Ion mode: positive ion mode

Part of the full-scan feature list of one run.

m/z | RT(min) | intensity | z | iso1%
693.219 | 4.13 | 7.4e3 | - | -
860.521 | 4.13 | 7.1e3 | 2 | 53
690.838 | 4.13 | 6.5e3 | - | -
859.533 | 4.13 | 6.3e3 | - | -
576.855 | 4.13 | 6.2e3 | - | -
859.282 | 4.13 | 6.1e3 | 2 | 89
299.110 | 4.13 | 5.8e3 | - | -
871.778 | 4.13 | 5.8e3 | - | -
699.638 | 4.13 | 5.7e3 | - | -
701.624 | 4.13 | 5.6e3 | - | -
584.359 | 4.13 | 5.2e3 | - | -
583.365 | 4.13 | 5.0e3 | - | -
581.347 | 4.13 | 4.9e3 | 3 | 74
860.280 | 4.13 | 4.6e3 | - | -
584.539 | 4.13 | 4.4e3 | - | -
870.789 | 4.13 | 4.2e3 | - | -
590.188 | 4.13 | 4.2e3 | - | -
582.687 | 4.13 | 4.1e3 | - | -
594.371 | 4.14 | 2.1e4 | 3 | 69
593.546 | 4.14 | 1.8e4 | 2 | 44
586.202 | 4.14 | 1.4e4 | 3 | 78
701.030 | 4.14 | 1.3e4 | 1 | 50
586.866 | 4.14 | 1.2e4 | 2 | 90
587.691 | 4.14 | 1.2e4 | 3 | 122
699.839 | 4.14 | 1.2e4 | - | -
700.042 | 4.14 | 1.1e4 | - | -
584.192 | 4.14 | 7.0e3 | - | -
591.696 | 4.14 | 6.9e3 | - | -
593.373 | 4.14 | 6.8e3 | 2 | 97
583.540 | 4.14 | 6.3e3 | - | -
871.528 | 4.14 | 5.8e3 | - | -
882.788 | 4.14 | 5.3e3 | - | -
594.205 | 4.14 | 1.7e4 | 2 | 88
595.194 | 4.14 | 1.6e4 | 2 | 36
602.705 | 4.14 | 1.3e4 | - | -
595.363 | 4.14 | 1.3e4 | - | -
709.637 | 4.14 | 1.1e4 | 1 | 70
708.649 | 4.14 | 1.0e4 | - | -
708.847 | 4.14 | 1.0e4 | - | -
718.440 | 4.14 | 1.0e4 | 1 | 59
709.835 | 4.14 | 8.9e3 | - | -
709.438 | 4.14 | 8.0e3 | - | -
710.039 | 4.14 | 7.1e3 | - | -
709.046 | 4.14 | 6.4e3 | - | -
881.295 | 4.14 | 6.1e3 | - | -
596.031 | 4.14 | 6.1e3 | - | -
718.844 | 4.14 | 6.0e3 | - | -
598.693 | 4.14 | 5.6e3 | - | -
590.869 | 4.14 | 4.9e3 | - | -
601.709 | 4.15 | 2.0e4 | 3 | 66
609.051 | 4.15 | 2.0e4 | - | -
601.876 | 4.15 | 1.8e4 | 2 | 44
601.049 | 4.15 | 1.6e4 | 2 | 82
602.534 | 4.15 | 1.5e4 | 1 | 41
602.698 | 4.15 | 1.2e4 | 2 | 46
717.451 | 4.15 | 1.0e4 | - | -
717.651 | 4.15 | 1.0e4 | - | -
718.642 | 4.15 | 9.3e3 | - | -
727.246 | 4.15 | 9.0e3 | - | -
610.208 | 4.15 | 8.6e3 | - | -
600.716 | 4.15 | 7.9e3 | - | -
718.242 | 4.15 | 7.3e3 | - | -
892.558 | 4.15 | 6.6e3 | - | -
892.304 | 4.15 | 6.6e3 | - | -
598.046 | 4.15 | 6.2e3 | - | -
612.713 | 4.15 | 6.0e3 | - | -
612.876 | 4.15 | 5.4e3 | 3 | 59
717.852 | 4.15 | 5.3e3 | - | -
597.192 | 4.15 | 5.3e3 | - | -
728.240 | 4.15 | 5.3e3 | - | -
616.382 | 4.15 | 1.6e4 | 3 | 75
608.217 | 4.15 | 1.4e4 | 3 | 76
600.880 | 4.15 | 1.2e4 | 3 | 97
608.879 | 4.15 | 1.1e4 | 3 | 159
726.255 | 4.15 | 9.4e3 | - | -
727.445 | 4.15 | 8.5e3 | 1 | 59
609.380 | 4.15 | 8.5e3 | - | -
609.707 | 4.15 | 8.5e3 | 3 | 127
608.058 | 4.15 | 8.1e3 | 3 | 139
726.454 | 4.15 | 8.0e3 | - | -
735.261 | 4.15 | 7.6e3 | - | -
605.552 | 4.15 | 7.5e3 | 1 | 54
606.204 | 4.15 | 7.3e3 | - | -
610.698 | 4.15 | 6.3e3 | - | -
617.558 | 4.15 | 6.2e3 | - | -
613.705 | 4.15 | 6.2e3 | - | -
609.556 | 4.15 | 5.9e3 | - | -
727.048 | 4.15 | 5.7e3 | - | -
726.655 | 4.15 | 5.4e3 | - | -
726.054 | 4.15 | 4.9e3 | - | -
903.310 | 4.15 | 4.9e3 | - | -
613.056 | 4.15 | 4.7e3 | - | -
737.246 | 4.15 | 4.7e3 | - | -
904.550 | 4.15 | 4.6e3 | - | -
623.717 | 4.16 | 1.5e4 | 2 | 46
615.560 | 4.16 | 1.4e4 | 2 | 46
617.210 | 4.16 | 1.3e4 | - | -
615.725 | 4.16 | 1.2e4 | - | -
616.215 | 4.16 | 1.2e4 | 3 | 124
631.065 | 4.16 | 1.0e4 | - | -
735.062 | 4.16 | 8.6e3 | - | -
736.254 | 4.16 | 8.1e3 | - | -
736.057 | 4.16 | 7.8e3 | - | -
615.890 | 4.16 | 7.4e3 | - | -
745.054 | 4.16 | 6.6e3 | - | -
537.903 | 4.16 | 6.2e3 | - | -
622.725 | 4.16 | 5.9e3 | 2 | 124
735.853 | 4.16 | 5.9e3 | - | -
915.551 | 4.16 | 5.4e3 | - | -
618.206 | 4.16 | 5.4e3 | - | -
605.710 | 4.16 | 5.2e3 | - | -
736.449 | 4.16 | 4.9e3 | 1 | 64
615.386 | 4.16 | 4.9e3 | - | -
735.458 | 4.16 | 4.7e3 | - | -
743.664 | 4.16 | 4.2e3 | - | -
915.800 | 4.16 | 4.1e3 | - | -
925.314 | 4.16 | 4.1e3 | - | -
618.038 | 4.16 | 4.0e3 | - | -
623.063 | 4.16 | 1.2e4 | 2 | 80
624.547 | 4.16 | 9.9e3 | - | -
624.714 | 4.16 | 9.5e3 | 2 | 44
622.897 | 4.16 | 9.0e3 | 3 | 82
744.858 | 4.16 | 7.4e3 | - | -
744.069 | 4.16 | 7.1e3 | - | -
743.864 | 4.16 | 6.7e3 | - | -
752.667 | 4.16 | 5.7e3 | - | -
391.208 | 4.16 | 5.0e3 | - | -
620.061 | 4.16 | 4.9e3 | - | -
624.883 | 4.16 | 4.7e3 | 3 | 89
630.232 | 4.17 | 1.1e4 | 3 | 91
637.737 | 4.17 | 8.1e3 | 3 | 70
630.892 | 4.17 | 7.9e3 | 3 | 151
631.889 | 4.17 | 7.8e3 | - | -
753.661 | 4.17 | 6.8e3 | - | -
631.716 | 4.17 | 6.5e3 | 3 | 127
753.864 | 4.17 | 6.1e3 | - | -
761.676 | 4.17 | 5.8e3 | - | -
630.070 | 4.17 | 5.6e3 | 3 | 158
762.669 | 4.17 | 5.4e3 | - | -
754.068 | 4.17 | 5.0e3 | - | -
544.338 | 4.17 | 4.4e3 | - | -
936.578 | 4.17 | 4.0e3 | - | -
638.396 | 4.17 | 1.1e4 | 3 | 69
645.736 | 4.17 | 9.1e3 | 2 | 48
638.229 | 4.17 | 9.1e3 | 3 | 124
637.570 | 4.17 | 8.9e3 | 2 | 64
645.905 | 4.17 | 8.4e3 | 1 | 54
639.225 | 4.17 | 8.3e3 | - | -
639.390 | 4.17 | 7.1e3 | - | -
375.233 | 4.17 | 5.6e3 | - | -
762.470 | 4.17 | 5.4e3 | - | -
549.773 | 4.17 | 5.2e3 | - | -
549.918 | 4.17 | 5.1e3 | - | -
761.474 | 4.17 | 4.9e3 | - | -
550.485 | 4.17 | 4.9e3 | - | -
642.073 | 4.17 | 4.5e3 | - | -
646.394 | 4.17 | 4.4e3 | 3 | 149
653.238 | 4.18 | 9.0e3 | - | -
645.074 | 4.18 | 8.6e3 | 2 | 68
556.771 | 4.18 | 5.7e3 | - | -
653.896 | 4.18 | 5.2e3 | 3 | 90
550.627 | 4.18 | 5.0e3 | - | -
556.206 | 4.18 | 4.7e3 | - | -
563.203 | 4.18 | 4.6e3 | - | -
771.275 | 4.18 | 4.2e3 | - | -
653.731 | 4.18 | 4.2e3 | 3 | 116
771.476 | 4.18 | 3.9e3 | - | -
770.480 | 4.18 | 3.9e3 | - | -
568.641 | 4.18 | 6.2e3 | - | -
652.245 | 4.18 | 5.2e3 | 3 | 109
562.495 | 4.18 | 4.4e3 | - | -
787.888 | 4.18 | 4.0e3 | - | -
660.585 | 4.19 | 6.9e3 | - | -
568.784 | 4.19 | 5.5e3 | - | -
667.909 | 4.19 | 5.1e3 | - | -
659.750 | 4.19 | 5.1e3 | 2 | 73
661.236 | 4.19 | 4.7e3 | 3 | 75
575.076 | 4.19 | 4.4e3 | - | -
661.406 | 4.19 | 4.3e3 | - | -
567.932 | 4.19 | 4.2e3 | - | -
569.349 | 4.19 | 3.8e3 | - | -
667.744 | 4.19 | 5.6e3 | 2 | 54
393.222 | 4.19 | 5.0e3 | - | -
574.937 | 4.19 | 5.0e3 | - | -
667.092 | 4.19 | 4.7e3 | - | -
675.250 | 4.19 | 4.6e3 | - | -
575.638 | 4.19 | 4.6e3 | - | -
581.219 | 4.19 | 4.2e3 | - | -
587.652 | 4.20 | 5.3e3 | - | -
675.092 | 4.20 | 4.9e3 | - | -
213.145 | 4.20 | 4.7e3 | - | -
682.588 | 4.20 | 4.1e3 | - | -
272.933 | 4.20 | 7.3e3 | - | -
441.452 | 4.20 | 4.8e3 | - | -
471.183 | 4.21 | 2.0e4 | 1 | 19
357.138 | 4.21 | 4.2e3 | - | -
261.110 | 4.23 | 6.2e3 | - | -
226.182 | 4.23 | 5.7e3 | - | -
239.966 | 4.23 | 7.0e3 | - | -
452.313 | 4.23 | 5.1e3 | - | -
